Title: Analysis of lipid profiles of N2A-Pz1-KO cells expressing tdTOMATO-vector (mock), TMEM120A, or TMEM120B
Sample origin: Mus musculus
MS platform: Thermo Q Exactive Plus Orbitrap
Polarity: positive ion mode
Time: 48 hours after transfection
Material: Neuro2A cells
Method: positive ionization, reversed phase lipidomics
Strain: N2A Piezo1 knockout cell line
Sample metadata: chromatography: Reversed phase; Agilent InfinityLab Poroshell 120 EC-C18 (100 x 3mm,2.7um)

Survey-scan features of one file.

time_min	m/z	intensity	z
8.43	436.3164	2.2e5	-
8.43	462.3241	1.8e5	-
8.43	361.2416	1.7e5	-
8.43	497.1438	1.7e5	-
8.43	462.3583	1.6e5	-
8.45	300.2891	8.7e5	1
8.45	629.4225	6.4e5	1
8.45	643.2844	5.9e5	1
8.45	597.3026	3.9e5	-
8.45	405.1854	3.4e5	-
8.45	421.2981	3.1e5	-
8.45	374.3049	2.8e5	-
8.45	579.2918	2.7e5	-
8.45	576.4097	2.6e5	-
8.45	544.3586	2.4e5	-
8.45	662.3581	2.4e5	-
8.45	558.3741	1.9e5	-
8.45	206.0889	1.7e5	-
8.45	303.2312	1.6e5	-
8.45	361.1974	1.6e5	-
8.46	264.2528	1.7e6	-
8.46	249.1844	1.3e6	-
8.46	378.2351	6.7e5	-
8.46	448.3095	3.2e5	-
8.46	781.4458	3.1e5	1
8.46	393.2669	3.0e5	-
8.46	471.2709	2.9e5	-
8.46	305.1588	2.8e5	-
8.46	475.1618	2.7e5	-
8.46	444.3078	2.2e5	-
8.46	400.2474	2.0e5	-
8.46	358.2008	1.7e5	-
8.46	476.3574	1.6e5	-
8.46	342.2304	1.5e5	-
8.47	603.2918	1.4e6	1
8.47	546.2819	8.6e5	1
8.47	371.3261	6.3e5	-
8.47	396.3312	5.9e5	-
8.47	368.2915	5.3e5	-
8.47	363.2133	3.4e5	-
8.47	271.1898	3.1e5	-
8.47	222.1824	3.0e5	-
8.47	854.5819	2.9e5	-
8.47	288.2163	2.5e5	-
8.47	759.3913	2.5e5	-
8.47	393.3079	2.1e5	-
8.47	453.2603	1.7e5	-
8.49	366.2631	1.6e6	1
8.49	399.1773	1.5e6	1
8.49	200.2005	1.5e6	1
8.49	738.4622	1.4e6	1
8.49	465.2064	6.1e5	-
8.49	661.3547	5.5e5	-
8.49	398.3257	5.3e5	1
8.49	225.1844	3.8e5	-
8.49	492.3077	3.4e5	-
8.49	251.2001	2.8e5	-
8.49	598.3062	1.7e5	-
8.49	695.3390	1.7e5	-
8.49	898.6083	1.6e5	-
8.50	205.0856	1.3e6	-
8.50	420.2947	1.0e6	-
8.50	287.1483	8.9e5	1
8.50	331.3392	4.6e5	-
8.50	419.2744	3.6e5	-
8.50	250.1877	2.9e5	-
8.50	360.2891	2.8e5	-
8.50	502.3764	2.5e5	-
8.50	374.3432	1.9e5	-
8.50	592.2637	1.9e5	-
8.50	765.3995	1.8e5	-
8.50	606.3872	1.6e5	-
8.51	392.2634	1.3e6	-
8.51	380.2787	1.1e6	-
8.51	361.2103	8.3e5	-
8.51	522.2820	7.0e5	1
8.51	378.2364	5.8e5	-
8.51	379.2461	5.5e5	-
8.51	421.2317	4.8e5	-
8.51	389.1109	2.4e5	-
8.51	328.2476	1.7e5	-
8.51	372.3295	1.6e5	-
8.51	482.4044	1.5e5	-
8.53	378.2609	6.1e5	-
8.53	810.5557	3.4e5	1
8.53	349.1803	3.1e5	-
8.53	518.3348	2.6e5	-
8.53	488.3582	2.5e5	-
8.53	292.2840	2.3e5	-
8.53	282.2785	2.1e5	-
8.53	352.2476	2.1e5	-
8.53	383.1925	1.8e5	-
8.53	386.2109	1.8e5	-
8.53	209.1532	1.7e5	-
8.53	386.2563	1.6e5	-
8.53	562.3612	1.5e5	-
8.54	532.3837	3.8e5	-
8.54	335.1247	2.5e5	-
8.54	430.2828	2.5e5	-
8.54	281.1654	2.3e5	-
8.54	223.0961	1.7e5	-
8.54	515.4234	1.6e5	-
8.56	205.0856	1.1e6	-
8.56	344.2248	7.7e5	1
8.56	324.2163	4.9e5	1
8.56	235.1689	4.2e5	-
8.56	474.3089	4.2e5	1
8.56	274.1877	3.9e5	-
8.56	332.3153	3.9e5	-
8.56	381.2820	3.7e5	-
8.56	450.2608	2.6e5	-
8.56	350.3259	2.3e5	-
8.56	414.2631	1.8e5	-
8.57	225.1844	3.0e5	-
8.57	221.1532	2.8e5	-
8.58	766.5298	6.2e5	1
8.58	550.2764	3.5e5	1
8.58	343.1897	2.3e5	-
8.58	582.2481	2.0e5	-
8.58	344.2790	1.8e5	-
8.61	722.5037	7.9e5	-
8.61	214.2161	3.7e5	-
8.61	306.2422	3.3e5	-
8.61	371.1622	2.6e5	-
8.61	444.3316	2.0e5	-
8.62	286.3099	4.8e5	1
8.62	239.2000	2.1e5	-
8.62	310.2346	1.7e5	-
8.62	600.4673	1.6e5	-
8.64	288.2528	5.9e5	1
8.65	723.5072	3.1e5	-
8.65	302.3048	1.7e5	-
8.67	572.2977	1.2e6	-
8.67	426.2608	9.6e5	1
8.67	556.4413	3.6e5	1
8.67	595.2843	2.1e5	-
8.67	864.6239	1.6e5	-
8.68	573.3021	1.0e6	1
8.68	319.2237	8.4e5	1
8.68	555.2922	6.5e5	1
8.69	271.2263	5.7e5	-
8.69	442.3522	5.6e5	-
8.69	322.2736	1.9e5	-
8.71	570.3395	1.0e6	1
8.71	512.4152	4.8e5	1
8.71	336.2738	2.0e5	-
8.71	257.2106	1.9e5	-
8.71	211.2053	1.7e5	-
8.72	623.3183	9.4e5	1
8.72	678.4776	9.4e5	1
8.72	363.2886	4.3e5	1
8.72	552.2926	1.8e5	-
8.72	419.3152	1.6e5	-
8.72	242.2837	1.6e5	-
8.74	311.2576	6.1e5	1
8.74	518.3236	4.1e5	1
8.74	640.3449	3.3e5	1
8.74	305.2471	1.8e5	-
8.74	459.2498	1.6e5	-
8.75	634.4517	1.3e6	1
8.75	498.2819	7.9e5	1
8.75	239.2001	4.0e5	-
8.75	776.5719	3.8e5	1
8.75	253.2157	3.4e5	-
8.75	446.3644	2.1e5	-
8.75	820.5979	2.0e5	-
8.75	443.3557	1.7e5	-
8.75	400.3052	1.6e5	-
8.75	356.2462	1.6e5	-
8.76	548.2977	7.2e5	1
8.76	356.3518	5.4e5	1
8.76	305.2681	2.3e5	-
8.76	494.3039	2.1e5	-
8.76	556.2869	2.0e5	-
8.78	372.3467	1.1e6	1
8.78	498.3991	1.6e5	-
8.79	655.3150	1.1e6	1
8.79	356.2790	2.8e5	-
8.79	532.2795	1.5e5	-
8.81	485.2869	6.2e5	1
8.81	468.3889	5.5e5	1
8.81	253.2158	3.8e5	1
8.81	467.2765	2.7e5	-
8.81	454.3733	1.8e5	-
8.82	590.4255	1.4e6	1
8.82	360.3619	1.1e6	1
8.82	477.2800	7.1e5	-
8.82	522.2587	6.9e5	1
8.82	732.5457	6.3e5	1
8.82	258.2423	5.6e5	1
8.82	672.3416	3.1e5	-
8.82	577.3834	2.2e5	-
8.83	261.2420	3.6e5	-
8.83	502.2828	3.3e5	-
8.83	278.2685	2.4e5	-
8.85	295.2266	5.6e5	-
8.85	292.2477	2.0e5	-
8.85	400.2724	1.9e5	-
8.85	350.2896	1.6e5	-
8.86	312.2528	1.4e6	1
8.86	605.3077	6.0e5	1
8.86	616.3448	5.8e5	1
8.86	645.3002	2.3e5	-
8.86	528.3290	1.9e5	-
8.86	576.3769	1.6e5	-
8.86	542.4408	1.6e5	-
8.88	219.1740	6.1e5	1
8.88	317.2082	5.5e5	-
8.88	424.3627	5.0e5	-
8.88	340.2843	2.1e5	-
8.88	273.1846	1.9e5	-
8.88	312.3255	1.9e5	-
8.89	546.3994	1.5e6	1
8.89	201.1635	4.7e5	-
8.89	295.2267	4.5e5	1
8.89	488.3248	3.6e5	1
8.89	532.3509	2.9e5	-
8.89	494.3433	2.3e5	-
8.89	252.1590	2.2e5	-
8.89	237.1845	2.0e5	-
8.89	498.2585	1.9e5	-
8.89	239.2365	1.9e5	-
8.89	339.1951	1.7e5	-
8.89	903.5456	1.6e5	-
8.90	688.5195	8.2e5	1
8.90	273.2055	5.7e5	1
8.92	253.2159	4.1e5	-
8.92	570.3758	3.5e5	1
8.92	444.2985	2.6e5	1
8.92	420.2586	1.6e5	-
8.93	504.3524	1.5e6	1
8.93	369.1245	1.3e6	1
8.93	644.4935	1.1e6	1
8.93	456.2292	7.2e5	1
8.93	470.2450	7.0e5	-
8.93	329.2106	3.5e5	1
8.93	358.2405	3.2e5	-
8.93	496.2406	2.7e5	-
8.93	398.3623	2.3e5	-
8.93	386.1509	2.3e5	-
8.93	273.2419	1.7e5	-
8.95	454.3285	8.6e5	1
8.95	448.2903	4.7e5	1
8.95	249.1844	1.7e5	-
8.96	281.2081	5.8e5	1
8.96	329.1590	3.9e5	1
8.96	428.2767	2.1e5	-
8.97	504.3055	9.2e5	1
8.97	411.2500	2.2e5	-
8.99	502.3730	1.5e6	1
8.99	425.2140	8.1e5	1
8.99	528.3653	4.1e5	-
8.99	476.3213	2.6e5	-
8.99	518.3464	2.0e5	-
8.99	507.3285	1.6e5	-
9.00	493.2920	7.1e5	-
9.00	209.1897	4.9e5	1
9.00	533.2842	2.7e5	-
9.00	559.3236	2.3e5	-
9.00	261.1845	2.0e5	-
9.01	600.4673	1.3e6	1
9.01	393.2394	5.0e5	-
9.03	286.3099	4.9e5	-
9.03	380.3364	3.8e5	-
9.03	365.3045	3.6e5	-
9.03	235.2052	2.0e5	-
9.03	276.2529	1.5e5	-
9.04	346.3310	7.6e5	1
9.04	313.2731	5.8e5	-
9.04	293.2080	5.2e5	-
9.04	570.4568	3.6e5	1
9.04	430.4249	3.1e5	1
9.04	353.2655	2.5e5	-
9.04	484.3298	2.2e5	-
9.06	401.3450	7.8e5	-
9.06	526.4307	5.7e5	-
9.06	337.2731	4.4e5	1
9.06	626.4020	2.1e5	-
9.06	345.2266	2.0e5	-
9.06	484.3028	1.6e5	-
9.06	953.5615	1.6e5	-
9.07	361.2731	5.8e5	-
9.07	366.3209	2.8e5	-
9.07	878.6397	1.9e5	-
9.07	472.3800	1.6e5	-
9.08	458.3470	1.1e6	1
9.08	440.2766	1.7e5	-
9.10	309.2030	1.4e6	1
9.10	556.4412	1.4e6	1
9.10	574.3135	5.7e5	1
9.10	332.2790	5.0e5	1
9.10	590.3210	4.9e5	1
9.10	200.1723	4.4e5	-
9.10	416.3728	3.3e5	-
9.10	313.1541	1.8e5	-
9.10	324.2221	1.6e5	-
9.11	566.3210	1.4e6	1
9.11	374.3259	3.7e5	1
9.11	301.2158	1.8e5	-
9.11	291.2314	1.6e5	-
9.13	455.3490	5.0e5	1
9.13	227.2001	4.5e5	-
9.13	282.0476	3.8e5	-
9.13	336.3103	3.3e5	-
9.13	311.2939	3.0e5	-
9.13	284.0446	2.8e5	-
9.13	383.3302	2.7e5	-
9.13	318.2635	2.4e5	-
9.13	604.4411	1.9e5	-
9.13	527.4343	1.9e5	-
9.13	346.2946	1.7e5	-
9.14	322.2947	4.6e5	-
9.14	267.2287	4.5e5	-
9.14	834.6137	3.3e5	1
9.14	267.1926	1.6e5	-
9.15	323.2187	6.8e5	-
9.15	301.2369	5.9e5	1
9.15	585.3392	5.0e5	1
9.15	388.3415	2.5e5	-
9.15	642.3605	2.2e5	-
9.17	512.4151	1.6e6	1
9.17	625.3340	8.7e5	1
9.17	482.4046	7.2e5	1
9.17	607.3233	6.3e5	1
9.17	790.5875	5.4e5	1
9.17	370.2617	1.8e5	-
9.18	437.2658	1.0e6	1
9.18	310.2371	5.9e5	1
9.18	319.1899	2.8e5	-
9.18	442.3886	1.9e5	-
9.18	419.2757	1.6e5	-
9.19	470.2452	6.7e5	1
9.19	334.2947	2.6e5	-
9.19	275.2577	1.9e5	-
9.19	292.2841	1.8e5	-
9.21	530.3214	7.4e5	-
9.21	414.3209	5.9e5	1
9.21	311.2186	5.2e5	1
9.21	261.2420	4.6e5	-
9.21	550.3133	4.3e5	1
9.21	1025.5588	2.7e5	-
9.21	496.3194	2.2e5	-
9.21	386.3794	2.1e5	-
9.21	460.2816	1.7e5	-
9.22	1003.5775	8.1e5	1
9.22	979.5774	7.4e5	1
9.22	480.3442	5.9e5	1
9.22	294.2399	5.3e5	-
9.22	419.2551	3.6e5	-
9.22	1027.5773	3.5e5	1
9.22	1001.5595	2.5e5	1
9.22	556.2113	2.4e5	-
9.22	560.4148	2.0e5	-
9.22	484.2807	2.0e5	-
9.22	955.5774	2.0e5	1
9.22	603.4127	1.9e5	-
9.22	439.3819	1.8e5	-
9.22	540.2483	1.8e5	-
9.22	997.6245	1.7e5	-
9.22	1019.6059	1.7e5	-
9.24	468.3891	1.7e6	1
9.24	746.5613	8.9e5	1
9.24	546.2561	4.6e5	1
9.24	376.3416	3.9e5	-
9.24	444.3678	3.6e5	1
9.24	328.3205	3.2e5	-
9.24	278.2686	2.9e5	-
9.24	610.3706	2.0e5	-
9.24	414.2880	1.6e5	-
9.25	312.3619	8.3e5	1
9.25	546.3661	3.2e5	-
9.25	554.3808	1.6e5	-
9.26	438.3784	6.1e5	-
9.26	478.2736	2.2e5	-
9.26	590.3924	1.6e5	-
9.28	702.5352	1.1e6	1
9.28	253.2158	4.4e5	-
9.28	624.3863	3.3e5	1
9.28	402.3744	3.0e5	1
9.28	516.3885	1.8e5	-
9.29	399.1984	4.0e5	1
9.29	502.3392	3.9e5	1
9.29	330.2997	3.7e5	1
9.29	458.3144	3.3e5	-
9.29	344.3154	2.5e5	-
9.29	440.3730	2.1e5	-
9.29	343.1899	2.0e5	-
9.29	1029.5919	2.0e5	1
9.29	488.2743	1.9e5	-
9.29	339.2500	1.6e5	-
9.29	466.4100	1.6e5	-
9.31	394.2431	9.4e5	1
9.31	490.2923	6.5e5	1
9.31	370.2947	5.1e5	1
9.31	323.2549	2.3e5	-
9.31	225.2209	1.9e5	-
9.31	283.2245	1.8e5	-
9.32	338.2320	3.3e5	-
9.32	307.1899	1.6e5	-
9.33	321.2394	5.9e5	1
